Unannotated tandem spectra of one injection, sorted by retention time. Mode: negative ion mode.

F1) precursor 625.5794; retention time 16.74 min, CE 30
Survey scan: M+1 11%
-----
75.1035 (862),
85.8668 (853),
100.9342 (999),
116.0141 (818),
202.8857 (848),
235.7754 (845),
262.1543 (826),
295.7892 (845),
306.1148 (805),
307.9030 (891),
493.8236 (863),
510.1101 (973),
578.4689 (845),
594.4847 (905)
-----

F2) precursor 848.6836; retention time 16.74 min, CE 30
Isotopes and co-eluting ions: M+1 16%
-----
168.0436 (218),
252.1338 (46),
268.1575 (44),
269.2511 (63),
283.2649 (134),
297.2816 (57),
344.3156 (44),
555.3680 (44),
771.6418 (127),
772.6422 (123),
773.6463 (272),
774.6494 (999),
775.6407 (85)
-----

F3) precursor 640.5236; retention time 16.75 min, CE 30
-----
241.2173 (222),
253.2174 (238),
270.2440 (126),
302.2695 (59),
309.3163 (380),
337.3104 (75),
354.3374 (238),
355.3216 (999),
356.3244 (68),
380.3524 (120),
398.3640 (667),
410.3640 (567),
604.5699 (69),
622.5782 (128)
-----

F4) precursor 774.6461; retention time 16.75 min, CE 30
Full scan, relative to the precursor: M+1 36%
-----
133.0508 (360),
283.2614 (252),
447.7809 (250),
774.6431 (999)
-----

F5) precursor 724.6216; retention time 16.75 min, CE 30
-----
83.0253 (999),
100.9338 (563),
103.9324 (261),
158.9761 (609),
331.9219 (295)
-----

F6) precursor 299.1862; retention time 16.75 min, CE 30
-----
59.0138 (999),
87.0087 (871),
158.9951 (362)
-----

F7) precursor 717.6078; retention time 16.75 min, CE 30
-----
126.9002 (460),
267.2349 (999),
285.1325 (459),
352.4177 (503)
-----

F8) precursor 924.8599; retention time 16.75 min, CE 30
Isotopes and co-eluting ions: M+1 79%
-----
165.1743 (176),
295.2612 (203),
303.2328 (999),
317.0509 (183),
339.3249 (314),
640.5921 (465)
-----

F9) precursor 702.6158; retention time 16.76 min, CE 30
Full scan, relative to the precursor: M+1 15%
-----
255.2327 (999),
255.2648 (62),
448.3132 (45),
466.3335 (64),
643.6019 (186)
-----

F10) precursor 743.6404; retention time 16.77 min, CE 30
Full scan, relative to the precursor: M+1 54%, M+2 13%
-----
269.2504 (27),
281.2485 (999),
282.2520 (712),
283.2569 (22),
462.3358 (31),
463.3426 (27),
480.3462 (71),
481.3495 (73)
-----

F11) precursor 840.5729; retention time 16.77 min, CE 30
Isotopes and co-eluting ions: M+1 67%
-----
140.0122 (45),
178.8303 (51),
267.2340 (177),
279.2343 (69),
281.2499 (71),
283.2648 (312),
295.2643 (999),
311.2968 (78),
690.0468 (47),
758.5743 (287)
-----

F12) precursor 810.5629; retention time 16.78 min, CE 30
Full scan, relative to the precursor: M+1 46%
-----
110.9423 (204),
214.1153 (200),
281.2481 (999),
312.0608 (206),
728.5605 (209)
-----

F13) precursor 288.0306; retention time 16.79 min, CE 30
-----
59.0138 (999),
185.9629 (40),
203.9726 (105),
217.8061 (20),
227.9727 (168),
228.9806 (43)
-----

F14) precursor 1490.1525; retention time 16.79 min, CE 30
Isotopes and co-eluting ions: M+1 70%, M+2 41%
-----
267.2330 (744),
281.2489 (999),
282.2534 (128),
283.2643 (301),
295.2645 (820),
308.2697 (50),
311.2957 (257),
448.3179 (45),
466.3340 (58),
480.3091 (42),
730.5750 (362),
731.5804 (80),
758.5711 (591),
759.5780 (79)
-----

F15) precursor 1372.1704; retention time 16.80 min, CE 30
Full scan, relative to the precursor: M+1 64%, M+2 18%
-----
226.9615 (29),
281.2489 (999),
282.2533 (96),
310.2425 (29),
466.3327 (102),
490.4930 (30),
710.1693 (37),
730.5780 (492),
731.5848 (86)
-----

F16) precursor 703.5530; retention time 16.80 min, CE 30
-----
85.9529 (30),
215.8883 (37),
255.2329 (999),
255.2649 (53),
448.3245 (56),
466.3311 (77)
-----

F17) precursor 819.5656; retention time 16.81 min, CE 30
-----
94.9479 (320),
142.5625 (291),
176.7582 (321),
269.2478 (999),
746.6154 (568)
-----

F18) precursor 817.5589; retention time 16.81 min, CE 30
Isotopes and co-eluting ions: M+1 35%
-----
93.0598 (149),
122.9860 (504),
281.2474 (355),
283.2635 (999)
-----

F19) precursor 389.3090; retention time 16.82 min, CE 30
-----
59.0138 (999),
114.0490 (35),
325.3498 (37),
387.7855 (46)
-----

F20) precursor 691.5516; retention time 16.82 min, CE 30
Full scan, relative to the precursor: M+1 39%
-----
85.4743 (935),
93.3157 (888),
101.8290 (999),
111.5908 (938),
313.1543 (982)
-----

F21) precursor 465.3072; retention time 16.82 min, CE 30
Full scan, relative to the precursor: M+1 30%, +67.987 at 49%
-----
59.0139 (999),
122.0837 (153),
184.8062 (163),
314.3170 (152),
405.2902 (296)
-----

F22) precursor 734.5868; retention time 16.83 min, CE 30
-----
202.8776 (50),
281.2480 (474),
282.2519 (856),
283.2548 (999),
284.2578 (464),
285.2616 (114),
411.2016 (57),
468.3411 (103),
506.7007 (60),
734.5919 (367)
-----

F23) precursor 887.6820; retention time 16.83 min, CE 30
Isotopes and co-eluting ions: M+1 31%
-----
205.1904 (414),
246.5452 (415),
281.2498 (999)
-----

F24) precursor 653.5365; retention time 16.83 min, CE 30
-----
73.4238 (868),
98.8859 (999),
139.0584 (831)
-----

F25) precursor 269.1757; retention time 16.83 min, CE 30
-----
59.0140 (740),
269.1789 (999)
-----

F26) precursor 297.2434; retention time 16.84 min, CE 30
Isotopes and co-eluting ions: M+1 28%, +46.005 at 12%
-----
59.0139 (52),
297.2445 (999)
-----

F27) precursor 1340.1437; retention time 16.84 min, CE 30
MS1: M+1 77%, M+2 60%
-----
216.1460 (31),
281.2487 (999),
282.2524 (34),
286.6986 (31),
466.3315 (110),
730.5782 (407),
731.5832 (66),
1158.9692 (38)
-----

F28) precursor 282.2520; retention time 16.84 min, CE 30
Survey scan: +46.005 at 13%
-----
52.9906 (76),
99.8574 (73),
191.0860 (79),
225.9919 (67),
282.2518 (999)
-----

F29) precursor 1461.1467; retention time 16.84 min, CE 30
-----
267.2331 (46),
281.2486 (999),
282.2527 (24),
448.3197 (44),
466.3299 (74),
728.5629 (20),
729.5653 (23),
730.5758 (407)
-----

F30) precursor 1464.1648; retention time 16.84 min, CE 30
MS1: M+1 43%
-----
273.7849 (126),
281.2496 (999),
282.2525 (741),
283.2559 (393),
730.5705 (201),
732.5929 (278),
733.5881 (186),
830.5027 (128)
-----

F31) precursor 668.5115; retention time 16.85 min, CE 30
-----
240.2330 (45),
309.3170 (63),
354.3369 (31),
355.3210 (30),
380.3531 (66),
396.3496 (50),
560.5464 (42),
590.5493 (21),
608.4351 (27),
608.5632 (999),
608.6905 (25),
609.5690 (83)
-----

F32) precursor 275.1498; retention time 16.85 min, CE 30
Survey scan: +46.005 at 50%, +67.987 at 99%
-----
59.0137 (999),
152.2024 (422),
275.1522 (575)
-----

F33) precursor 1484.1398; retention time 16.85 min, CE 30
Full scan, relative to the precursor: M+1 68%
-----
235.1822 (26),
267.2351 (44),
281.2488 (999),
282.2536 (68),
307.2650 (29),
448.3222 (45),
466.3347 (111),
730.5762 (390),
731.5781 (61),
960.0968 (30),
1484.1379 (54)
-----

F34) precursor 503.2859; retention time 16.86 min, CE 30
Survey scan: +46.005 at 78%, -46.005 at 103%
-----
59.0139 (999),
74.4226 (402),
87.0088 (401),
88.2707 (413),
468.1819 (548)
-----

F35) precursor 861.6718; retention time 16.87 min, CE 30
-----
168.0432 (460),
654.0222 (67),
787.6375 (103),
801.6454 (999),
802.6503 (185)
-----

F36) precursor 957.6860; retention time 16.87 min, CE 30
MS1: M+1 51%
-----
141.0169 (999),
168.0432 (99),
231.7945 (25),
271.7608 (33),
384.4723 (23),
730.5723 (71),
801.6480 (352),
802.6536 (48)
-----

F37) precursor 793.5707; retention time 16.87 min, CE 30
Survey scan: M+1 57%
-----
281.2490 (999),
410.0539 (84),
590.5796 (81),
730.5734 (273)
-----

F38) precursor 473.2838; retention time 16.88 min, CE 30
-----
59.0138 (410),
65.9900 (65),
97.0659 (94),
306.2409 (78),
473.2816 (999)
-----

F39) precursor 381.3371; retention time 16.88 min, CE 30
-----
53.9591 (183),
381.3351 (999)
-----

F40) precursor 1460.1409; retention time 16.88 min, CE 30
-----
267.2321 (384),
274.9944 (82),
281.2484 (999),
283.2629 (77),
334.6949 (78),
710.9386 (81),
728.5611 (358),
730.5822 (149),
742.9041 (78),
968.9810 (85),
1201.4912 (75)
-----

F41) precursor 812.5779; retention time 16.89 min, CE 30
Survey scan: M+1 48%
-----
281.2487 (999),
282.2520 (54),
448.3197 (39),
466.3304 (89),
730.5761 (322),
731.5792 (47)
-----

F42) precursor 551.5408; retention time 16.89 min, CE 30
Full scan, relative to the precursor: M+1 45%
-----
65.9449 (8),
73.9930 (9),
167.9503 (8),
199.1043 (9),
551.5415 (999)
-----

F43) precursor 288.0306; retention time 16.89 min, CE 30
-----
59.0138 (999),
185.9627 (43),
203.9732 (124),
227.9724 (130),
228.9814 (40)
-----

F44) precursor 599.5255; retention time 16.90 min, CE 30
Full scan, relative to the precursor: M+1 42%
-----
68.2302 (908),
84.7676 (940),
100.6527 (915),
235.4949 (934),
244.2203 (924),
261.7465 (999),
342.9464 (883)
-----

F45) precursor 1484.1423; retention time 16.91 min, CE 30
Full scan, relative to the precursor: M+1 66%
-----
281.2489 (999),
282.2530 (263),
307.2670 (91),
575.9577 (94),
717.9893 (88),
730.5751 (232),
731.5844 (271),
935.8054 (88)
-----

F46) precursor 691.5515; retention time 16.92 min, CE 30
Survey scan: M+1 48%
-----
91.9022 (947),
103.8829 (728),
286.2132 (999),
355.3981 (820)
-----

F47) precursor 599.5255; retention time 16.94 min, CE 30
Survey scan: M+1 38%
-----
67.0922 (999),
88.9859 (843),
124.9021 (767),
172.9151 (818),
268.1077 (750),
287.1993 (764),
498.0898 (793)
-----

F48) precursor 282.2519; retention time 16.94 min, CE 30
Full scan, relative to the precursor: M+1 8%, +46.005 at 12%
-----
58.7898 (65),
70.1811 (68),
188.8725 (73),
240.1425 (82),
282.2523 (999)
-----

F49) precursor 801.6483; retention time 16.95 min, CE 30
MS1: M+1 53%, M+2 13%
-----
89.0730 (52),
168.0430 (723),
281.2488 (22),
493.8901 (16),
801.6495 (999)
-----

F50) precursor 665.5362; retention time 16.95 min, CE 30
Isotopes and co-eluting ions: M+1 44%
-----
98.6457 (375),
135.2679 (383),
148.7958 (365),
160.5025 (380),
281.2623 (415),
605.5728 (999)
-----

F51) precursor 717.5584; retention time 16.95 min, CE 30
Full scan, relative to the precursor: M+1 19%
-----
152.9966 (50),
212.9700 (35),
232.8192 (33),
255.2334 (56),
269.2482 (949),
270.2148 (60),
270.2518 (999),
271.2546 (375),
281.2512 (47),
447.3100 (36),
464.3169 (39),
465.3162 (75),
466.3205 (36)
-----

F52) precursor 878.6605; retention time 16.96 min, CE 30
-----
168.0423 (494),
170.0475 (105),
341.3253 (116),
802.6517 (125),
803.6552 (379),
804.6611 (999),
805.6643 (132)
-----

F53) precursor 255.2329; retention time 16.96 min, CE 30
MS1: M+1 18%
-----
255.1231 (7),
255.1609 (13),
255.1978 (93),
255.2327 (999),
255.2593 (18),
255.2866 (7),
255.3029 (7)
-----

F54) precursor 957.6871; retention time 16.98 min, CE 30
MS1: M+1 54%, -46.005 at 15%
-----
108.0544 (115),
141.0168 (999),
173.9722 (136),
406.2046 (115),
801.6531 (370)
-----

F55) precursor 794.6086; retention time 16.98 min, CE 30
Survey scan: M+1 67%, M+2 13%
-----
135.1580 (16),
270.1319 (15),
644.0824 (17),
794.6096 (999)
-----

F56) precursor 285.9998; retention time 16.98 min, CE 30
-----
59.0139 (999),
201.9795 (199)
-----

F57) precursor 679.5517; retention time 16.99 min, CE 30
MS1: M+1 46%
-----
71.8004 (999),
468.5622 (848)
-----

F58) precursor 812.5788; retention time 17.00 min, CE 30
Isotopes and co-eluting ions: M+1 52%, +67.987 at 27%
-----
163.9197 (49),
189.8353 (52),
258.7124 (50),
267.2341 (109),
269.2492 (75),
281.2491 (999),
295.2633 (279),
317.2948 (52),
466.3304 (58),
548.4738 (57),
730.5743 (348)
-----

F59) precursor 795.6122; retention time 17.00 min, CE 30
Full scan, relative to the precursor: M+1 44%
-----
149.8400 (49),
221.0545 (46),
225.1548 (47),
339.3280 (61),
342.2605 (48),
596.1701 (44),
795.6135 (999)
-----

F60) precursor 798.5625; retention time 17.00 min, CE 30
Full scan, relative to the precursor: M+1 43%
-----
89.0246 (37),
269.2486 (999),
269.2859 (29),
270.2523 (49),
281.2492 (65),
297.7609 (23),
309.2799 (183),
337.3129 (22),
446.3051 (37),
464.3163 (94),
618.5900 (34),
716.5607 (239)
-----

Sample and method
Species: Caenorhabditis elegans
Acquired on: Thermo Orbitrap ID-X Tribrid
Study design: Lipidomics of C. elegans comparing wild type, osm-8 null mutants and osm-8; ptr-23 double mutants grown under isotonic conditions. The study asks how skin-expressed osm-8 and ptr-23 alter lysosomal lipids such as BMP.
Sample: time: day 1 adult; medium: NGM plates with OP50, 51 mM NaCl; material: whole worms (day 1 adults); method: negative mode lipidomics, C18; genotype: wild type
Project: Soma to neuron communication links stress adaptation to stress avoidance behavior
